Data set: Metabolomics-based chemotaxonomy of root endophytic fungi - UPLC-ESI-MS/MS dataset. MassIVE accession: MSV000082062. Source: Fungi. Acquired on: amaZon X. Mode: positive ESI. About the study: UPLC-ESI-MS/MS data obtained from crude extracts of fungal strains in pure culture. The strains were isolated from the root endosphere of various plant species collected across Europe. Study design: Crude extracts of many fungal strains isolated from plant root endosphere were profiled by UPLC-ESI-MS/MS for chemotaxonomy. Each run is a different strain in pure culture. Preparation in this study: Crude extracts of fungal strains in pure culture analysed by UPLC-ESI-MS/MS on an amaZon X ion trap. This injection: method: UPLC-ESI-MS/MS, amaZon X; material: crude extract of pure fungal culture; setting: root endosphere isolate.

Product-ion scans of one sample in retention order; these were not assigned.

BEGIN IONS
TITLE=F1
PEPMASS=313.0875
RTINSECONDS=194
109.1434 46
131.0215 37
133.1380 54
145.0857 78
160.1468 30
176.9683 67
183.1148 37
186.1468 32
193.9593 30
194.9906 38
212.1156 60
229.0289 59
231.2093 39
236.0220 39
237.1553 42
252.9956 54
254.1438 38
257.2715 32
267.1055 62
270.1164 47
278.1575 44
279.2090 52
288.2411 30
294.8057 30
295.1711 100
296.9835 42
297.8498 37
298.2410 47
END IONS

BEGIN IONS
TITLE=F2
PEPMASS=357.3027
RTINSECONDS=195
133.0563 100
145.0911 65
163.9861 15
176.9623 34
188.8964 29
190.0531 33
191.0844 25
195.1009 20
196.0217 18
207.1283 28
215.0377 27
242.9905 15
251.1901 24
267.7732 25
269.0443 25
269.9905 18
283.1752 26
284.2941 22
293.1469 19
313.0658 67
327.2404 19
336.1727 22
337.0717 20
338.9772 46
339.2667 60
339.9000 29
340.0629 51
341.2313 43
END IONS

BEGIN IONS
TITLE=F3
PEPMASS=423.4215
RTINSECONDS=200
191.0531 33
217.0532 29
240.2405 28
268.1469 25
278.1156 46
289.9747 100
298.0533 28
309.9321 26
325.0221 36
334.1404 35
335.6780 37
345.0499 51
346.8966 25
357.1429 37
362.0550 37
384.3374 41
385.7094 46
394.7719 29
395.8967 28
404.2356 53
404.8089 26
405.0426 45
405.8345 79
406.1684 65
406.3618 40
407.2285 44
409.2108 26
413.9594 34
END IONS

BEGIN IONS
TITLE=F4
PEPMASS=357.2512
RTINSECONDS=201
131.8664 10
133.0730 100
145.1021 21
176.9279 14
177.1489 12
181.0533 14
195.0764 26
207.0612 22
219.9592 9
234.1780 13
235.0843 15
236.9593 13
251.1842 21
265.1678 14
269.0728 10
281.9139 14
283.2637 10
295.2135 9
300.1781 20
311.0774 12
312.9869 15
313.2435 18
337.1955 26
338.8038 12
339.0817 33
339.3007 12
340.3042 13
341.2045 24
END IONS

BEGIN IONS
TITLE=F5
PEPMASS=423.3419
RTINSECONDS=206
157.1777 28
239.1192 64
241.0218 58
247.9918 32
267.0216 41
273.1779 29
310.1711 29
322.9960 37
333.1782 36
334.0845 100
338.0842 31
345.1284 39
351.9926 51
363.1782 84
365.1155 72
376.8970 47
378.8344 51
381.3349 41
381.7721 30
383.7105 40
392.3319 37
393.8754 33
394.7468 32
404.6785 61
404.9006 37
405.3564 44
406.8891 75
407.1328 27
END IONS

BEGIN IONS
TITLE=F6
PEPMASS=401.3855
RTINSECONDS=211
133.0699 100
145.1136 51
146.0616 8
176.9923 22
189.0452 45
195.0701 19
207.0136 25
214.9580 16
215.1309 37
233.0976 8
239.0590 19
251.1367 45
295.1013 43
310.1450 10
313.1237 48
336.9865 11
339.1078 22
354.0489 13
357.0871 58
357.3065 15
368.0720 9
372.1220 9
378.1119 14
381.9728 12
383.1553 31
383.8037 9
385.8311 10
386.8657 10
END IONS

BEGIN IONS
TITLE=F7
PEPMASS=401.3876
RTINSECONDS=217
133.0696 100
134.0468 8
145.0444 55
151.1507 14
163.0965 11
177.0709 58
187.0664 8
188.7805 11
189.0794 20
195.0853 35
207.0559 15
215.0631 34
239.1537 15
251.1401 22
251.9503 10
295.0880 27
295.3390 11
296.1245 11
310.9568 10
313.1155 43
338.9797 22
353.8882 9
357.0880 27
358.1807 14
379.8716 11
383.1001 39
384.1467 11
385.0591 11
END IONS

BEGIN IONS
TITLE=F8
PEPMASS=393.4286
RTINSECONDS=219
190.1154 18
211.0562 28
211.9903 15
216.1197 27
265.0533 19
267.1342 44
268.1855 100
269.2328 19
270.1467 18
281.0981 17
294.0222 19
295.0490 17
296.0820 23
300.0917 43
300.9848 15
322.2438 20
335.2511 59
355.8881 26
358.1323 17
363.7713 23
364.0798 23
370.3217 15
370.6618 17
373.9632 15
375.0187 47
375.2419 47
376.2160 33
377.0130 52
END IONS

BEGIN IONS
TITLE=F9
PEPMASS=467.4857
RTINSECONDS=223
215.9904 33
281.0411 41
289.0813 69
303.8657 30
307.1157 38
331.9532 44
334.0434 75
335.7416 37
349.9541 34
393.8968 30
405.2275 29
405.8295 30
408.8691 55
420.0710 90
420.9995 32
422.9395 62
423.1702 100
425.6790 35
431.1200 66
447.9503 84
448.2907 69
448.7809 38
449.2344 51
449.9242 46
450.3863 47
450.8826 31
451.2824 91
465.9615 31
END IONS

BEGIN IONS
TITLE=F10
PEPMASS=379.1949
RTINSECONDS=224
145.0843 57
154.9906 43
159.0580 69
160.1451 34
163.0528 36
172.1196 41
250.1153 31
251.2347 44
252.1198 45
253.0658 32
277.9902 35
279.7269 27
284.3237 42
293.0074 62
293.2801 100
309.1156 35
314.9280 45
329.9591 27
334.0229 91
335.3655 55
337.3051 29
351.2727 32
354.9022 40
355.7768 45
358.0300 37
361.1662 62
363.0213 38
371.0843 43
END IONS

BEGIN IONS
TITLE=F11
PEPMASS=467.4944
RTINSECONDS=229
305.0771 13
315.0219 14
317.0769 12
332.1157 20
334.0272 14
334.2978 13
335.0658 21
358.9603 12
361.3671 12
365.2093 13
371.0844 17
379.0377 26
385.8969 14
405.1243 95
421.9904 27
423.1394 90
423.3460 33
424.0637 28
433.0542 12
438.8517 31
439.1479 25
445.3350 14
447.7817 12
448.1772 100
449.0823 51
450.0668 34
450.7283 27
451.2619 13
END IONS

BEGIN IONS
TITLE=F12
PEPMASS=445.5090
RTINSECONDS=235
133.1040 100
134.1064 10
145.0572 50
171.0716 21
177.0914 71
189.0640 46
190.0843 8
195.0681 35
207.0191 30
215.0641 28
221.0773 16
232.7774 8
233.0082 7
239.0826 27
251.0643 56
252.0641 8
283.1443 17
295.1089 52
313.1223 7
314.1260 7
339.1147 52
357.1724 88
358.1320 15
383.1492 13
401.1831 63
402.1486 10
426.1496 9
427.2303 13
END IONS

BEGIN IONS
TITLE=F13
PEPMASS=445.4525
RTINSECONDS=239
127.1275 12
133.1338 100
134.1536 13
145.0859 66
163.0373 10
175.0267 16
177.0374 57
189.0339 30
190.0681 12
195.0425 23
207.0615 21
215.1125 59
221.0921 32
233.0129 11
239.0960 42
251.0776 50
282.9418 11
283.1786 15
295.0914 67
313.1268 12
339.1319 57
357.1511 73
383.1067 21
384.9281 11
401.1963 95
402.2268 24
427.2233 34
428.2955 16
END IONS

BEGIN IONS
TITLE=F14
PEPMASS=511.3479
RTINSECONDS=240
349.0222 11
361.1474 19
374.9858 18
377.0860 12
378.0737 11
392.1779 13
405.1566 43
421.9759 16
422.9556 15
423.1736 23
447.9316 10
449.1516 29
450.2230 23
466.3344 12
467.1763 87
467.3535 17
468.1439 26
468.3253 16
483.4312 14
489.0952 11
489.3675 11
491.1770 67
491.7845 30
492.2262 100
493.0763 24
493.7277 14
494.2684 18
509.0726 19
END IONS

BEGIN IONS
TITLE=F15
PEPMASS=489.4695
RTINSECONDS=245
145.0728 17
151.0982 8
171.0245 13
177.0589 76
178.0922 10
189.0673 44
195.0221 31
206.9648 15
215.0482 49
221.0622 35
232.9886 17
239.1478 53
250.8057 10
251.1653 33
259.1318 21
283.0845 28
295.1691 55
339.1035 38
357.1842 19
382.8763 11
383.1197 21
401.1913 100
402.1635 16
427.1084 11
445.1648 66
445.3205 8
471.2118 14
473.3023 9
END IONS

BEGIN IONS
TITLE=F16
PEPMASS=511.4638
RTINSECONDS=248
155.0537 7
261.1310 3
273.1255 5
273.2756 4
278.8343 6
287.9592 8
305.0540 7
317.1519 10
317.3093 5
328.1158 15
332.1467 3
335.1159 4
361.1180 11
379.1467 5
405.0296 9
408.9282 11
423.0906 14
425.1776 4
425.9993 5
449.2090 24
451.1821 28
464.4091 7
467.1979 100
479.9624 5
483.2896 10
493.1937 13
494.0843 9
494.2768 11
END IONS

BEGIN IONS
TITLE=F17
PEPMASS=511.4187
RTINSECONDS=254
237.9595 19
243.0532 18
258.0526 16
277.0532 24
311.8967 20
317.1307 55
348.1465 25
362.9907 25
365.6783 16
379.1449 45
391.0523 20
405.0844 34
414.9904 23
425.7878 16
437.3034 33
440.1503 30
448.9911 38
449.8968 23
451.9409 26
466.2292 80
467.1032 49
468.1166 46
470.0219 100
492.1920 20
493.1086 64
501.3652 17
503.1793 17
503.3690 36
END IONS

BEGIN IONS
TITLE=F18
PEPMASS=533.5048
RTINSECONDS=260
156.9281 12
171.1241 29
177.0733 50
189.1104 36
195.0908 47
215.0416 56
221.0792 37
233.0393 16
239.0514 33
251.0647 31
259.0743 32
265.0289 20
283.1647 48
295.1111 51
309.3072 12
327.0806 25
339.1176 39
340.1365 14
383.1655 39
401.1724 58
427.1795 38
445.2166 36
446.2401 14
459.3036 13
489.2198 100
490.1473 34
514.2233 12
515.1696 45
END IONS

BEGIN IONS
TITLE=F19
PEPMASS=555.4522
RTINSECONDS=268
257.0621 10
259.1468 20
270.9600 18
300.1780 12
361.1867 25
365.2076 12
373.9891 20
437.0556 22
449.1240 14
451.2406 13
455.9593 14
475.9596 15
491.0309 14
491.2191 47
493.0959 15
498.0217 12
509.8083 11
511.1982 100
511.5574 16
512.0781 34
521.8352 29
523.0223 18
526.5226 17
533.1426 17
536.0737 20
536.6911 13
537.2098 20
538.2040 15
END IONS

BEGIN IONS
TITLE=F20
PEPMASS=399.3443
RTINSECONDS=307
133.0608 26
145.0685 39
147.0664 37
176.9868 65
179.0357 24
199.0821 67
215.1156 24
240.2097 28
251.0844 26
279.7036 30
283.2660 25
291.0532 25
298.0703 32
299.9593 27
305.1163 52
311.0729 28
327.2576 45
339.0899 38
341.0246 58
363.2104 25
367.1110 46
372.1157 24
380.0186 40
380.2386 24
381.1023 63
382.1139 100
383.1664 56
389.1417 69
END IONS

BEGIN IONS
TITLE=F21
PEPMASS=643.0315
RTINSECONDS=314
443.1374 10
449.2067 10
461.0248 16
461.2441 12
462.1396 30
470.1157 11
504.0829 11
512.1936 12
517.1266 20
543.0847 10
555.2156 13
581.0950 12
594.9233 11
595.2770 10
595.8011 13
596.9640 17
599.2101 45
606.0415 11
608.1042 11
623.1628 38
623.4193 20
624.0132 24
624.2537 30
624.8585 10
625.2091 16
626.0323 16
627.1369 17
641.2366 100
END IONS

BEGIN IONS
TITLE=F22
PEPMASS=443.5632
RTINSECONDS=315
133.0039 26
189.0786 26
198.9908 21
221.0492 27
224.9171 21
251.1060 24
258.2368 29
265.1383 25
308.1264 25
309.9706 26
312.1481 25
379.0173 18
386.1566 20
399.1249 41
407.2311 33
408.9341 31
413.0067 19
424.0752 58
424.7567 19
425.1116 23
426.0912 29
426.7950 26
427.3043 100
428.2482 78
431.9597 28
433.2637 33
433.7023 33
435.1469 26
END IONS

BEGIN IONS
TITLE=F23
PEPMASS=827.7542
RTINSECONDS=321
291.0884 38
292.0822 8
559.2030 100
560.1752 27
561.2087 4
END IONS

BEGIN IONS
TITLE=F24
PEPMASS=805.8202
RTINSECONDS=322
269.1274 66
270.1020 6
271.1100 2
363.1469 2
381.2064 5
425.1232 5
519.2522 6
521.0532 2
537.1776 100
538.1759 18
538.3996 3
539.1566 4
649.2360 8
684.3031 2
693.2913 13
694.3867 3
787.3401 28
788.3251 4
788.4781 2
789.3452 2
END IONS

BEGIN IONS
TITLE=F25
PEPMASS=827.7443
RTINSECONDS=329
291.1091 24
559.1996 100
560.1804 30
660.5219 2
665.0945 8
666.2205 8
673.8977 3
690.9593 3
693.0854 2
701.8854 2
731.2722 2
733.2549 2
747.2433 3
756.5852 3
762.3074 2
763.7814 3
764.2417 4
764.7592 5
771.9562 3
779.7272 3
780.0219 3
780.9166 2
786.8344 3
788.8034 3
791.8990 3
794.6165 2
808.2239 2
808.7872 4
END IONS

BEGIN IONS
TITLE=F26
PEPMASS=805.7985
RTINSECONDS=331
269.0807 92
364.1883 12
365.0807 13
460.1685 12
519.2519 20
537.2091 100
538.1978 37
539.0212 13
578.8073 12
623.8655 17
625.0111 19
649.2340 12
650.1511 93
676.2719 15
693.3492 26
701.6828 13
715.4280 12
741.1328 12
741.9301 16
742.6365 15
758.6011 36
759.6731 13
760.0143 24
761.2072 17
767.9096 18
785.7241 18
786.9407 17
787.3220 51
END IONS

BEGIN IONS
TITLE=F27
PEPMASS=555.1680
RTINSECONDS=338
193.9280 25
278.9597 36
295.0444 31
308.9910 29
317.0308 27
317.9702 27
399.2725 32
410.1478 45
422.1439 39
428.0591 47
439.1650 25
491.7653 46
494.1588 42
508.9171 46
510.9126 37
511.1794 97
511.9608 49
513.1705 29
519.7112 26
524.7307 36
532.2739 27
535.2903 42
536.2458 32
536.8002 72
537.1159 100
537.2524 49
538.0001 42
538.2537 35
END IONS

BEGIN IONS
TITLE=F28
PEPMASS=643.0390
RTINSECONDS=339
259.0791 17
338.1011 12
354.1703 11
454.8816 6
462.1556 10
473.9905 5
477.0539 5
489.1698 10
501.1484 34
502.1574 10
503.9822 5
526.0604 4
532.7855 5
579.1876 5
579.8772 6
583.7402 4
589.0792 5
595.7991 7
596.9633 6
598.9267 5
599.2100 29
600.2548 4
623.1301 95
624.0784 47
624.2950 7
625.1599 100
626.1463 32
641.1518 7
END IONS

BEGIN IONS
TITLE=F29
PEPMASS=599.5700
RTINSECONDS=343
355.9908 20
375.9287 16
380.1157 15
408.0251 17
410.0727 15
422.1796 28
423.3386 27
429.0844 24
467.1830 15
511.1721 19
512.1509 15
525.8969 19
534.8290 25
537.0912 32
537.2459 15
553.0240 17
555.2269 100
560.8662 25
562.1423 27
563.7405 16
565.1482 37
567.9968 27
580.0994 75
580.7599 33
581.1018 32
581.6904 24
582.0804 25
582.8224 16
END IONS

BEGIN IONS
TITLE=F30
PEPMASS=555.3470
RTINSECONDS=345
279.9826 26
374.0623 25
382.9592 29
389.0532 28
400.3355 28
415.0218 27
456.0979 24
457.3514 35
469.0218 29
492.0600 32
496.3360 36
500.0838 25
509.4621 43
509.9297 23
511.1485 75
511.7117 24
512.2231 29
514.3480 25
518.1989 22
518.9971 24
534.5591 30
535.7035 23
536.0016 33
537.0248 77
537.9547 85
538.2327 100
538.6089 45
546.2379 57
END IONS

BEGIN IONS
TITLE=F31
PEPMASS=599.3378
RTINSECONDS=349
258.9970 26
321.7094 21
333.2426 27
339.9594 20
386.9925 25
397.8969 20
403.2092 21
422.1783 23
449.2574 20
477.0902 21
491.3398 41
498.1443 32
505.7731 26
513.0912 33
513.3231 24
519.8703 19
527.4919 19
534.0541 20
534.7404 20
536.8540 46
537.9430 22
554.7123 25
555.2479 100
568.1661 27
580.2538 23
581.0775 44
583.1950 32
586.0878 25
END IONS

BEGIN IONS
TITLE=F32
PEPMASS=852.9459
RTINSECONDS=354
380.3269 3
398.3283 25
399.3325 7
560.3398 3
706.4365 100
706.7502 2
707.3661 41
708.3684 11
END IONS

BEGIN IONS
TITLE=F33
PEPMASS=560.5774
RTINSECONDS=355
253.1685 5
366.2066 10
367.2497 4
380.2950 19
381.2485 3
384.2888 4
398.3055 100
399.3187 33
400.3145 7
436.0842 2
462.9297 3
470.2730 2
511.0193 2
525.1413 2
531.9594 2
540.5844 2
541.0346 2
542.0902 3
544.2038 3
END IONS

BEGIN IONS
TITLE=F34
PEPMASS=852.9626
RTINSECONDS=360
380.3649 3
398.2983 15
399.3323 6
706.4243 100
707.3932 48
708.3608 11
END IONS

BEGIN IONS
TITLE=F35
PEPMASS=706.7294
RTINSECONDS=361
366.2744 3
380.2685 8
398.3210 50
399.3229 18
400.3155 2
560.3317 100
561.3218 44
562.3884 7
563.2706 3
661.7766 2
689.0710 2
704.4133 5
END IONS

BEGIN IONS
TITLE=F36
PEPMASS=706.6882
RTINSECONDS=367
380.2718 10
398.3373 49
399.2102 6
399.3895 4
400.1046 7
527.0553 6
550.6161 5
560.3229 100
561.3026 41
562.3350 5
569.7968 5
574.2406 4
592.9427 5
594.7863 4
622.4607 4
643.1667 4
643.8066 9
644.1249 8
644.7308 7
647.0522 7
660.6267 4
662.8030 5
670.1495 6
687.1899 16
687.9266 5
688.3629 8
690.0811 4
697.0549 4
END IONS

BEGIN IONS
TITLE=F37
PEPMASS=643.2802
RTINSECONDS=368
259.0311 6
299.1737 5
328.1638 7
354.1017 5
355.1370 4
364.0767 50
365.0880 6
460.1104 8
461.1728 5
462.0723 14
463.1619 5
488.1272 100
489.0930 19
491.1811 12
493.1487 4
494.8355 5
506.0728 8
531.0101 3
537.4532 3
598.4520 3
599.2169 12
623.1434 6
623.8871 10
624.2062 5
624.7662 5
625.1450 48
626.0939 11
629.7659 3
END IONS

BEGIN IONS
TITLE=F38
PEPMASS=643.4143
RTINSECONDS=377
328.2717 8
338.1689 9
364.0942 8
393.9593 10
462.1042 49
463.1630 33
464.1316 8
488.0658 37
489.0156 13
489.2930 8
545.0863 12
553.6281 12
555.2645 16
556.3464 8
558.6144 10
566.9843 11
578.8702 13
581.1165 8
596.8367 11
597.9237 8
599.2537 33
606.0512 11
610.2700 8
614.3386 9
624.0416 29
625.2222 100
626.1840 23
626.5768 9
END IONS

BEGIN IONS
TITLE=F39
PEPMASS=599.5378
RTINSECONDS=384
298.2406 18
395.0894 10
423.1417 15
436.9129 13
493.1343 24
511.1534 10
511.8981 11
513.8756 17
518.3380 12
535.6486 13
535.9080 15
537.1716 30
538.1471 10
542.4302 10
549.3987 13
551.7800 10
552.8242 17
553.7608 10
555.1838 100
573.0861 18
579.9882 22
580.2366 12
580.7749 18
581.1819 29
582.1166 10
582.4208 14
582.9003 10
583.3387 11
END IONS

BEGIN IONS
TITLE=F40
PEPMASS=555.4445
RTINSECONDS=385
224.9281 25
379.1129 46
388.2076 24
397.0904 25
400.0855 34
404.0533 20
428.6795 42
466.2040 22
475.7718 21
491.0023 30
493.1200 40
493.9263 23
496.9128 30
507.5776 21
511.1111 100
511.8300 31
513.1786 27
514.8657 23
520.1025 41
524.9523 39
534.5197 30
534.9969 38
535.8612 61
537.0397 65
537.2360 43
537.5160 23
538.1012 67
539.0409 22
END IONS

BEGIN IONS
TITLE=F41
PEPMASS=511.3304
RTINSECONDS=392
228.0244 13
281.2407 12
293.0223 10
296.9937 10
331.9940 12
343.2031 13
373.8657 13
390.0161 11
412.0838 18
439.1858 12
446.8510 17
447.8686 17
449.2033 24
452.0745 14
464.1544 13
464.9412 13
467.0989 38
476.1848 21
491.9923 18
492.3729 12
493.0432 13
493.2896 10
494.0825 17
494.3347 13
495.1590 100
495.6576 13
496.2057 25
500.5799 13
END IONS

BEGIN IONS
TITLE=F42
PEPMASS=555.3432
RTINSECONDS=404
235.1048 22
262.0220 25
286.1159 21
341.1714 24
349.8398 38
396.2405 22
425.1781 24
437.1385 24
449.2410 25
469.1314 26
469.9403 25
492.9624 35
493.1793 21
507.0411 21
509.5728 39
511.0020 43
511.2687 43
513.7548 25
519.1373 45
526.0383 49
536.0464 29
536.4674 27
537.1450 66
538.1438 100
539.1869 88
540.0371 27
545.1523 38
546.2405 23
END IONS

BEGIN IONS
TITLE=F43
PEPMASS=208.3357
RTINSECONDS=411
110.0662 100
119.1140 7
124.1070 6
147.1103 18
167.0844 9
171.0209 17
178.0845 25
180.1446 7
182.8645 6
184.8608 33
187.8657 10
190.0218 15
201.8032 17
END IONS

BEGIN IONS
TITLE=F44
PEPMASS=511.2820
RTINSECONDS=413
166.0672 12
219.1575 17
247.0772 48
248.0667 13
265.1085 100
266.0648 10
273.1176 8
301.1216 22
302.1844 11
319.0527 3
340.8032 4
346.1574 82
347.2121 12
365.0745 4
376.9594 4
381.0791 8
393.9019 3
441.4748 5
465.1487 5
467.1835 10
471.8918 4
475.2629 4
489.4279 4
492.1982 8
492.9955 12
493.1861 5
494.0634 7
494.7993 3
END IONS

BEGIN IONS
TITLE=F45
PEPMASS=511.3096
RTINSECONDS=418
247.1274 43
265.0862 39
280.0721 26
321.1061 24
332.2093 28
346.1772 44
347.1486 40
355.3259 28
365.0723 90
380.3371 29
381.0843 24
399.1623 36
427.1893 23
429.3831 28
439.0505 26
447.7940 27
456.0854 23
464.8986 26
465.9388 28
467.1999 45
480.5442 30
482.4756 24
491.3933 30
491.8700 36
492.2256 100
493.0613 44
495.0893 39
496.8970 27
END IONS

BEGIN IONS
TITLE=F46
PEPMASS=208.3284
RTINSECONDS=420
118.9592 32
132.9596 39
138.1133 25
149.1719 92
177.1786 38
187.9592 100
188.1938 38
188.9577 49
190.0215 81
191.0823 24
191.8972 58
END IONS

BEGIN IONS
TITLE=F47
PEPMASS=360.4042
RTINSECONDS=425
126.0277 7
144.0462 29
145.0719 2
198.1790 4
224.1331 12
232.0711 8
264.1957 11
282.1408 15
294.1814 50
295.1926 4
306.1440 2
324.1111 15
325.2832 2
341.1444 8
342.1699 100
343.1950 17
END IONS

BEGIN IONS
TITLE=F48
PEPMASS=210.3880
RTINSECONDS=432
110.0524 24
173.0532 37
175.1158 7
188.1156 60
191.0530 100
191.8612 6
END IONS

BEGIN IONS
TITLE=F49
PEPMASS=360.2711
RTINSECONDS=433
144.0491 10
163.1216 7
169.9808 7
171.9906 8
175.1412 7
202.2166 7
208.1820 9
213.1586 10
216.0685 10
262.2218 8
273.1390 12
281.2363 8
282.2071 31
289.2461 7
294.2531 24
298.0589 8
320.0304 14
322.3821 9
324.0542 18
324.9774 19
328.1466 6
340.2418 100
341.2260 54
341.8677 10
342.1896 65
342.9014 10
343.2191 11
351.2414 7
END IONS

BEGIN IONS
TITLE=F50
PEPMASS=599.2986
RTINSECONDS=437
345.1842 25
411.3349 35
445.2728 27
449.1034 27
455.1628 26
493.1605 52
510.1708 41
535.8242 40
537.9290 43
538.1993 28
551.8773 51
553.8979 33
555.1964 100
556.1441 39
556.9750 28
562.5276 32
562.8333 27
565.5790 27
574.2097 26
580.2527 41
580.7744 53
581.0205 33
581.3131 51
582.0322 31
582.3530 43
583.1935 27
586.8661 31
590.7406 40
END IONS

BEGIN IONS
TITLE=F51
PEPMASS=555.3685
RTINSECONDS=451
222.0378 37
236.9772 35
243.9489 21
384.0852 26
426.8682 26
442.8969 26
444.7686 21
467.1034 51
469.9328 38
479.8345 27
490.8484 76
491.9682 25
494.0574 21
494.2407 24
502.2138 21
511.1830 75
513.9150 22
514.1597 22
521.3052 21
534.6296 25
536.1927 24
537.2026 100
537.8528 32
538.1091 20
538.3558 21
539.3168 37
544.3721 24
552.9736 21
END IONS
